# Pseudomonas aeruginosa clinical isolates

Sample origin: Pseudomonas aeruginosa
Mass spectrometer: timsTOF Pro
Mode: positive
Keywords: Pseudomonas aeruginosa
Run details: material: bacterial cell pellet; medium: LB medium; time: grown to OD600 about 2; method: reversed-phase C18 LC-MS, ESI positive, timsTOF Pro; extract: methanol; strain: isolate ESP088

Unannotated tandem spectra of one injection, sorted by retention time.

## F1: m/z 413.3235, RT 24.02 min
59.0607 (8.6)
101.0741 (9.8)
147.1012 (10.8)
150.1366 (7.8)
182.1013 (10.5)
209.1010 (6.4)
324.1608 (5.6)
355.1471 (5.9)
356.1871 (5.9)
413.3240 (100.0)

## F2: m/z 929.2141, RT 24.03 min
73.0462 (31.7)
147.0665 (9.3)
179.0012 (7.2)
209.0289 (10.3)
223.0635 (10.3)
239.0053 (8.4)
267.0027 (9.1)
268.0064 (8.7)
355.0705 (14.7)
929.2142 (100.0)

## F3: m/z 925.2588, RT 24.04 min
73.0463 (100.0)
147.0656 (32.6)
207.0324 (46.2)
265.0197 (17.2)
266.9991 (23.7)
281.0517 (48.4)
341.0165 (13.9)
355.0696 (57.5)
371.1003 (24.1)
429.0893 (19.6)

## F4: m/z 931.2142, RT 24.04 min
73.0458 (9.4)
102.1261 (5.0)
226.9518 (5.4)
239.0083 (9.0)
358.0667 (6.1)
359.0647 (5.5)
890.4686 (7.5)
916.4319 (4.9)
929.2137 (100.0)
931.2135 (89.7)

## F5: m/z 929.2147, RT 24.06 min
73.0461 (42.0)
90.9751 (8.4)
147.0669 (12.5)
158.9645 (8.9)
209.0308 (10.2)
266.9975 (8.8)
267.0140 (8.2)
268.9977 (8.3)
283.0508 (14.2)
929.2125 (100.0)

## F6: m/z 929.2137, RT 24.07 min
73.0463 (23.3)
74.0452 (12.6)
147.0648 (12.2)
207.0338 (22.5)
209.0295 (14.5)
267.9985 (9.2)
281.0512 (15.1)
283.0467 (9.6)
357.0681 (9.9)
929.2141 (100.0)

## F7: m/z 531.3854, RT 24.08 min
90.9752 (6.2)
122.9246 (4.5)
124.1177 (5.2)
158.9648 (5.7)
224.1403 (4.0)
228.0825 (5.7)
237.1528 (4.9)
242.1956 (4.5)
529.4625 (4.4)
531.3861 (100.0)

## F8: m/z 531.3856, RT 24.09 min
90.9760 (4.8)
123.1226 (4.7)
162.0497 (4.5)
207.0849 (5.1)
225.1079 (4.4)
443.3460 (5.5)
505.9113 (5.2)
529.4078 (7.1)
529.4641 (6.5)
531.3857 (100.0)

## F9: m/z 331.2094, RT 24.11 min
65.0382 (6.7)
132.0788 (6.7)
166.0653 (7.6)
173.1207 (6.7)
198.1291 (6.0)
285.1380 (12.9)
286.1415 (9.5)
301.1611 (13.6)
315.1921 (6.9)
331.2115 (100.0)

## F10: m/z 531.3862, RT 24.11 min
101.0699 (6.4)
126.1252 (6.2)
143.0710 (6.1)
158.9648 (7.2)
175.0732 (7.2)
226.9490 (5.9)
361.2686 (8.1)
364.3071 (7.2)
529.5556 (6.4)
531.3842 (100.0)

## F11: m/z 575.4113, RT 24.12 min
60.0431 (6.5)
83.0842 (5.6)
98.9116 (5.2)
159.0987 (6.4)
198.1243 (5.2)
240.1706 (5.2)
321.2442 (8.6)
448.3980 (5.5)
573.5147 (12.6)
575.4119 (100.0)

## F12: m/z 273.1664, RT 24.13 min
62.9267 (4.6)
79.0530 (4.0)
140.0490 (5.6)
143.0747 (4.0)
159.0653 (11.5)
173.0794 (8.8)
186.0067 (7.3)
205.0898 (6.5)
215.0878 (5.4)
273.1675 (100.0)

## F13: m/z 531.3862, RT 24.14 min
132.9878 (4.6)
158.9620 (4.8)
179.0856 (4.2)
203.0829 (7.2)
318.2203 (5.5)
351.2820 (6.4)
351.6868 (4.6)
390.2266 (5.0)
529.4557 (4.6)
531.3867 (100.0)

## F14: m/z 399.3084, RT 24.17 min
81.0169 (11.2)
86.0960 (6.0)
90.9763 (7.9)
109.0514 (6.1)
164.1082 (5.7)
165.1139 (7.0)
211.0777 (6.6)
236.1246 (8.2)
315.1572 (5.4)
399.3072 (100.0)

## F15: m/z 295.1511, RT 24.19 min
90.9765 (100.0)
158.9636 (28.8)
226.9521 (10.2)
295.1515 (4.4)

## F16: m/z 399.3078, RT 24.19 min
90.9743 (7.9)
101.0726 (7.2)
108.0410 (7.3)
165.0895 (6.1)
184.1141 (8.1)
194.1171 (6.8)
221.2315 (6.4)
252.1728 (6.6)
382.3079 (6.6)
399.3082 (100.0)

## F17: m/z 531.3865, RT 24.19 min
90.9766 (12.2)
134.0947 (5.9)
148.1105 (6.6)
157.0963 (5.4)
174.1288 (9.2)
185.0830 (5.3)
226.9484 (5.7)
261.0693 (8.3)
306.2240 (5.3)
531.3893 (100.0)

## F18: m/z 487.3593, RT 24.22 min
90.9771 (9.9)
94.0250 (6.2)
158.9646 (16.2)
165.1134 (8.8)
193.1056 (5.3)
194.1137 (14.4)
216.9213 (9.4)
219.1062 (5.9)
445.3411 (5.1)
487.3578 (100.0)

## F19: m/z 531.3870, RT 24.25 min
71.0850 (5.1)
197.9728 (4.8)
237.1486 (5.5)
265.1907 (4.8)
301.1589 (4.6)
365.2955 (4.6)
406.1487 (4.6)
418.3491 (4.6)
529.4589 (6.3)
531.3856 (100.0)

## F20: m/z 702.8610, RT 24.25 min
59.0478 (5.7)
90.9758 (21.7)
143.0153 (5.7)
158.9645 (18.6)
184.1112 (6.4)
226.9519 (100.0)
266.9963 (5.5)
294.9384 (7.0)
362.9290 (8.2)
700.9779 (6.3)

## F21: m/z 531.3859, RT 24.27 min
90.9760 (18.8)
124.9692 (4.3)
160.1109 (6.2)
188.1436 (5.3)
201.1067 (4.8)
248.0488 (4.9)
373.3606 (5.3)
397.1786 (4.9)
529.4359 (4.2)
531.3849 (100.0)

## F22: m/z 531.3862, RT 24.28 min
89.0589 (6.6)
129.0744 (7.6)
137.0128 (7.3)
159.1038 (6.4)
213.1541 (6.4)
281.1005 (6.8)
296.2362 (5.9)
359.3499 (7.3)
529.4615 (13.2)
531.3864 (100.0)

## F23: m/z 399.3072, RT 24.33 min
59.0584 (8.4)
71.0675 (7.1)
90.9760 (6.9)
102.1267 (7.8)
115.0771 (7.3)
128.0615 (6.9)
150.0889 (7.1)
194.0931 (8.2)
208.0739 (8.2)
399.3073 (100.0)

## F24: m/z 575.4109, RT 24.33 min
134.0588 (8.2)
242.1856 (8.0)
250.1637 (8.8)
254.1915 (7.2)
361.2626 (8.0)
406.3440 (7.2)
441.2952 (8.0)
489.4322 (6.8)
573.5234 (13.1)
575.4121 (100.0)

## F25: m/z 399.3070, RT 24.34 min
81.0194 (17.7)
94.0264 (10.0)
95.0857 (5.4)
113.0983 (5.5)
149.0213 (5.1)
165.1124 (4.8)
209.0768 (4.6)
213.1201 (5.1)
296.2315 (5.2)
399.3070 (100.0)

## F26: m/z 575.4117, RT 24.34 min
159.1062 (8.3)
190.1202 (8.3)
210.1246 (8.1)
212.1439 (8.1)
225.1528 (9.0)
240.1705 (11.7)
263.1135 (8.3)
346.2511 (8.3)
573.5204 (11.7)
575.4115 (100.0)

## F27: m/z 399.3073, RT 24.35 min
73.0647 (5.2)
81.0172 (11.6)
108.0425 (6.7)
142.1033 (6.8)
145.1040 (4.9)
147.0558 (6.2)
192.0984 (6.2)
194.1145 (5.1)
265.1935 (5.7)
399.3080 (100.0)

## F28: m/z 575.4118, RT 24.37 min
89.0588 (9.1)
134.0607 (10.8)
196.1131 (9.6)
222.1280 (10.8)
237.1506 (10.6)
333.6679 (10.8)
350.2854 (11.6)
446.3834 (9.8)
573.5193 (22.7)
575.4138 (100.0)

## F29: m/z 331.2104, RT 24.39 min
98.9851 (6.7)
128.9532 (8.2)
157.0903 (6.5)
184.1196 (5.9)
204.0674 (7.4)
233.0874 (4.9)
286.1477 (8.0)
299.1501 (13.1)
315.1870 (5.1)
331.2098 (100.0)

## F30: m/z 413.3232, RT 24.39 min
83.0593 (10.7)
87.0429 (10.2)
90.9773 (9.9)
134.0964 (9.9)
217.1054 (6.3)
248.1278 (8.4)
249.1077 (9.0)
345.1985 (9.9)
384.3720 (10.2)
413.3215 (100.0)
